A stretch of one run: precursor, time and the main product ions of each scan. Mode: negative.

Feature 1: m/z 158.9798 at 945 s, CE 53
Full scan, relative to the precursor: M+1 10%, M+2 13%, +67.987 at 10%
102.990 100%
130.985 57%
91.991 54%
70.943 20%

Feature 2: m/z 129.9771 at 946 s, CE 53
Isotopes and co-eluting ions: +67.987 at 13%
61.988 100%
115.710 10%
59.020 8%
73.311 8%
55.215 7%
51.780 7%

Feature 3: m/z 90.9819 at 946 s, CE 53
64.445 100%
65.514 92%
69.396 87%
59.705 86%
62.821 78%
58.915 78%
53.895 71%

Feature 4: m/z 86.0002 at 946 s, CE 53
86.000 100%

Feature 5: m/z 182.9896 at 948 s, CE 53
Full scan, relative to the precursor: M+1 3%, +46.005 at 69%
68.996 100%
112.987 22%

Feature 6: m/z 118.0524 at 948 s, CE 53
74.025 100%
79.445 56%
83.745 53%
81.110 52%
104.472 50%
78.573 49%
79.871 48%
73.559 48%

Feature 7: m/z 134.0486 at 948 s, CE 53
134.049 100%
107.038 37%
92.026 23%
61.080 16%
74.040 14%
53.925 13%

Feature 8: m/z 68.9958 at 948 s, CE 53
64.289 100%

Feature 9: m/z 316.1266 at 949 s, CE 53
61.988 100%
81.046 52%
266.590 43%
210.074 40%
136.222 40%
188.409 39%
103.353 38%
100.317 35%
127.746 35%
56.719 32%
55.431 32%

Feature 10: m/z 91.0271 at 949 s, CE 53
85.317 100%
64.834 87%
58.300 83%
55.541 76%

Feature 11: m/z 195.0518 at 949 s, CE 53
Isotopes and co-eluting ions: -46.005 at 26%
91.992 100%
96.962 95%
166.574 75%
179.428 70%
85.825 67%
59.061 63%
56.102 59%
56.180 58%

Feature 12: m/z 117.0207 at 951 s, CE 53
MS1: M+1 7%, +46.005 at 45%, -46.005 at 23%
73.030 100%
117.021 19%
103.467 14%
85.282 12%
78.599 12%
61.028 11%
53.232 11%

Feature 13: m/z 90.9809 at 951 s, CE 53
81.164 100%
51.280 96%
66.884 94%
53.026 92%
65.568 89%
59.005 84%
57.850 78%

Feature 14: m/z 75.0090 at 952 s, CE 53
75.009 100%
53.937 13%
71.217 13%

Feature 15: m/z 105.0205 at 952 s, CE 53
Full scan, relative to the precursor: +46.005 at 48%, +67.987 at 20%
59.014 100%
105.021 16%
99.463 13%
66.373 12%
55.301 12%
59.962 11%

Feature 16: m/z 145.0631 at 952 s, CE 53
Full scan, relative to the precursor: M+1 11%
91.990 100%
125.136 32%
134.943 31%
81.620 30%
71.157 28%

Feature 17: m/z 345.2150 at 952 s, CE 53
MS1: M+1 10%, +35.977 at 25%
153.558 100%
98.529 94%
130.564 90%
261.579 88%
95.239 86%
136.550 86%
214.686 85%
62.480 85%
172.385 84%

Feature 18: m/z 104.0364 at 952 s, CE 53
74.025 100%
72.009 91%
59.915 86%
70.911 82%

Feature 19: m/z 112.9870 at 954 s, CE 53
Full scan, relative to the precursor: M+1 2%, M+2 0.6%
68.996 100%
112.987 5%

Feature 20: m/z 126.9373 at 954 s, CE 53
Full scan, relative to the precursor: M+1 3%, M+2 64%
82.947 100%
94.550 23%
93.206 22%
51.895 17%
51.412 15%

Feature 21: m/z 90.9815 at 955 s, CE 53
65.347 100%
69.015 93%
61.225 79%
62.755 75%

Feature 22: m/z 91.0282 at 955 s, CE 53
67.817 100%
71.433 99%
56.685 96%

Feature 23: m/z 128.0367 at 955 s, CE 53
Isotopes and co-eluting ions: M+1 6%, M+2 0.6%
84.944 100%
91.993 60%
91.988 37%
118.005 32%
58.933 26%

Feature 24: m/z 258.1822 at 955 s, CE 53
91.991 100%
129.377 74%
82.470 72%
99.480 72%
77.402 62%
148.328 60%
173.359 60%
215.731 59%
77.203 57%
100.456 56%
92.038 56%
73.987 52%
64.300 51%
50.567 49%
57.756 44%

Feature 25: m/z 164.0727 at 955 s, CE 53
91.992 100%
91.458 92%
78.765 89%
89.572 88%
60.119 83%
162.374 82%
66.075 71%
56.079 68%

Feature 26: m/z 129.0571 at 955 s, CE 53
84.944 100%
91.991 59%
90.124 35%
71.924 33%
58.006 31%

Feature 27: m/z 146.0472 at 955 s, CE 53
59.250 100%
104.742 98%
62.371 94%
64.418 93%
109.228 89%
53.903 81%
52.512 75%

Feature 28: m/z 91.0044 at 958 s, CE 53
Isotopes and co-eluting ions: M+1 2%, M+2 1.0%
74.631 100%
69.513 95%
72.138 90%

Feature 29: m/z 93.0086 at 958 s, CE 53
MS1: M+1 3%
87.255 100%
73.307 92%
65.015 86%
69.545 85%

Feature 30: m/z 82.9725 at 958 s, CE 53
81.141 100%
70.257 98%
53.355 86%
57.365 84%
58.989 82%
59.418 75%
51.312 66%

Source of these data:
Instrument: Thermo Q Exactive Orbitrap
Study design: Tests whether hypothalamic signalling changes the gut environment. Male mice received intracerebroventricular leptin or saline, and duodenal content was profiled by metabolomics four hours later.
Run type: pooled QC
This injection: sample source: Quality Control; treatment group: Quality Control; material: Duodenum; chromatography: HILIC; Merck SeQuant ZIC-HILIC (150 x 2.1 mm, 5 µm)
Dataset: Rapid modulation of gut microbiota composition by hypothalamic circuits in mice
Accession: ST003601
